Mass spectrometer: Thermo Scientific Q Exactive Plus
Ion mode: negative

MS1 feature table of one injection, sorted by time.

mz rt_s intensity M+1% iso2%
84.0090 667 2.7e5 - -
531.3000 667 2.7e5 25 -
97.4389 667 2.4e5 - -
113.3226 667 2.4e5 - -
851.5933 667 2.0e5 66 50
521.2736 667 1.9e5 - -
101.8212 667 1.9e5 - -
868.5293 667 1.8e5 - -
505.2575 667 1.7e5 - -
93.0633 667 1.4e5 - -
835.5572 667 1.4e5 - -
497.3121 667 1.3e5 52 -
452.9738 667 1.3e5 - -
431.2650 667 1.1e5 - -
407.0165 667 1.0e5 - -
506.2602 667 1.0e5 - -
397.2052 667 9.5e4 - -
525.3074 667 9.2e4 - -
93.1748 667 8.2e4 - -
554.3415 667 8.2e4 - -
445.1139 668 8.8e5 28 -
507.2050 668 2.1e5 47 -
529.2840 668 1.8e5 - -
84.0076 668 1.5e5 - -
453.6030 668 1.3e5 - -
995.6130 668 1.1e5 - -
553.3384 668 1.1e5 - -
407.5502 668 9.9e4 - -
490.2807 668 9.7e4 - -
415.2159 668 9.7e4 - -
357.1920 668 7.4e4 - -
495.2969 668 7.3e4 - -
492.2581 668 9.4e5 33 6
373.1689 668 3.0e5 15 -
553.2100 668 1.5e5 - -
514.2774 669 1.5e5 41 -
543.2551 669 1.1e5 - -
308.1377 669 8.7e4 - -
289.0984 670 1.1e5 - -
879.5805 671 2.7e5 53 21
331.2492 671 2.3e5 22 -
493.2242 671 2.2e5 29 -
469.2266 671 1.5e5 32 -
375.1848 671 1.5e5 22 -
535.1458 671 4.8e5 31 6
551.3049 672 1.1e5 41 -
423.2754 672 4.9e5 30 4
499.3278 672 3.4e5 31 7
895.5765 672 1.7e5 54 18
555.2250 673 2.3e5 - -
494.3127 673 1.2e5 34 -
572.2150 673 7.6e4 31 -
541.2959 673 9.8e4 41 -
521.3235 674 2.7e5 28 9
227.1290 674 1.5e5 - -
547.2946 674 1.1e5 31 -
385.2347 674 9.7e4 23 -
466.1984 674 1.8e5 23 -
671.2755 674 1.7e5 41 9
438.1956 674 1.1e5 23 -
530.3331 674 9.5e4 39 83
397.2056 674 9.3e4 23 -
552.3543 674 7.7e4 - -
416.2480 675 8.3e4 - -
799.4632 675 1.2e5 48 -
187.1341 675 9.6e4 - -
481.3171 676 3.9e5 32 -
379.0436 676 2.3e5 19 -
495.3328 676 1.9e5 30 -
463.3068 676 1.3e5 25 -
607.3853 676 1.1e5 42 -
565.2838 676 7.4e4 34 -
378.2652 677 1.9e5 19 -
576.4018 677 1.4e5 41 -
473.2522 677 6.8e5 29 -
811.5601 677 5.6e5 54 22
490.2812 677 3.3e5 33 -
468.2597 677 2.2e5 24 -
490.2436 677 1.1e5 27 -
553.3208 677 9.7e4 - -
833.5430 677 9.3e4 - -
569.3151 677 9.2e4 29 -
541.2399 677 9.1e4 29 -
457.1541 677 8.4e4 - -
257.1761 677 8.3e4 - -
512.2629 677 8.1e4 31 -
505.1899 677 7.9e4 - -
551.1951 677 7.7e4 - -
420.2427 678 7.1e5 20 -
522.3076 678 5.8e5 27 -
116.9285 678 5.5e5 - -
441.2409 678 2.0e5 28 26
465.3222 678 1.7e5 33 -
506.3123 678 1.0e5 29 -
470.2216 678 8.7e4 32 -
506.3487 678 8.4e4 - -
423.2754 678 2.8e5 29 -
257.0822 679 5.8e5 16 -
495.2967 679 3.5e5 29 -
469.2807 679 2.0e5 - -
392.2293 679 1.7e5 - -
397.2217 679 1.1e5 - -
414.2496 679 8.1e4 - -
392.2086 679 9.7e4 19 -
497.3130 680 1.0e5 - -
475.2681 680 2.3e5 28 -
621.2929 680 1.7e5 40 -
443.2111 680 1.5e5 - -
492.2968 680 1.1e5 - -
470.2751 680 9.3e4 - -
809.3986 680 9.2e4 54 -
469.0752 681 7.0e5 23 5
464.0834 681 4.0e5 20 -
486.0654 681 3.3e5 25 -
569.3336 681 3.1e5 27 8
121.0294 681 2.4e5 - -
501.0129 681 1.7e5 25 -
508.0863 681 1.5e5 32 -
803.2061 681 1.4e5 - -
517.2842 681 1.3e5 32 -
378.1017 681 1.1e5 25 -
825.1888 681 9.9e4 - -
486.1038 681 9.5e4 25 -
390.1960 681 8.8e4 - -
607.3851 681 5.5e5 36 9
449.2546 681 7.5e4 - -
499.3277 682 8.0e5 28 -
416.2478 682 2.5e5 22 -
464.1827 682 2.4e5 24 -
459.2173 682 8.6e4 27 -
610.3595 682 8.3e4 - -
481.3172 684 5.2e5 29 -
572.3264 684 3.0e5 32 -
520.3283 684 2.4e5 33 -
421.1304 684 1.5e5 20 -
530.1306 685 5.6e5 28 -
423.2754 685 5.4e5 26 -
605.2983 685 5.4e5 38 -
513.3434 685 5.3e5 29 -
495.3329 685 2.6e5 22 -
527.3230 685 2.1e5 23 -
301.2022 685 2.0e5 15 -
567.3175 685 1.0e5 52 -
146.9660 686 8.5e5 - -
481.0910 686 3.6e5 27 31
492.3331 686 1.8e5 - -
174.9562 686 1.0e5 - -
463.3069 686 8.1e4 31 -
445.1142 687 9.1e5 25 4
497.3488 687 7.0e5 33 6
299.1866 687 8.9e4 - -
169.0871 687 8.8e4 - -
397.1671 687 7.4e4 - -
257.0823 687 1.8e5 19 -
239.0927 687 1.3e5 - -
576.3164 687 1.2e5 29 -
414.2325 687 1.1e5 - -
357.0983 687 7.8e4 - -
304.1590 688 4.2e5 15 -
229.1447 688 3.9e5 15 -
555.3112 688 3.5e5 31 6
339.1815 688 1.0e5 22 -
467.2651 689 2.8e5 28 -
416.2480 689 1.8e5 30 -
385.2347 689 8.4e4 - -
513.2896 691 6.8e5 26 3
637.3206 691 2.8e5 38 -
632.3289 691 2.1e5 - -
527.3231 691 2.0e5 24 -
483.2063 691 1.8e5 26 -
552.1363 691 1.5e5 30 -
654.3495 691 1.4e5 - -
429.2500 691 1.0e5 25 -
343.2128 691 9.7e4 19 -
489.1405 692 4.7e5 26 -
567.2998 692 2.1e5 31 -
440.2766 692 8.0e4 - -
572.3256 692 3.4e5 29 -
497.3122 692 2.6e5 25 -
209.0610 692 2.4e5 14 -
423.2869 692 1.9e5 26 -
301.1559 693 7.9e5 19 -
464.3017 693 5.7e5 - -
403.2490 693 9.7e4 - -
146.9660 693 7.6e5 - -
420.2427 693 3.0e5 21 -
425.2006 693 1.9e5 24 -
621.2942 693 1.7e5 - -
440.2114 693 9.7e4 30 -
412.2166 693 9.3e4 34 -
371.2916 694 2.4e5 18 -
448.3070 694 1.8e5 31 -
480.2792 695 4.4e5 41 6
459.0936 695 3.2e5 25 -
324.2183 695 2.5e5 17 -
539.3052 695 1.2e5 31 -
596.1623 695 7.4e4 - -
533.1668 695 3.6e5 30 -
495.3331 695 2.9e5 27 -
452.3020 695 1.9e5 25 -
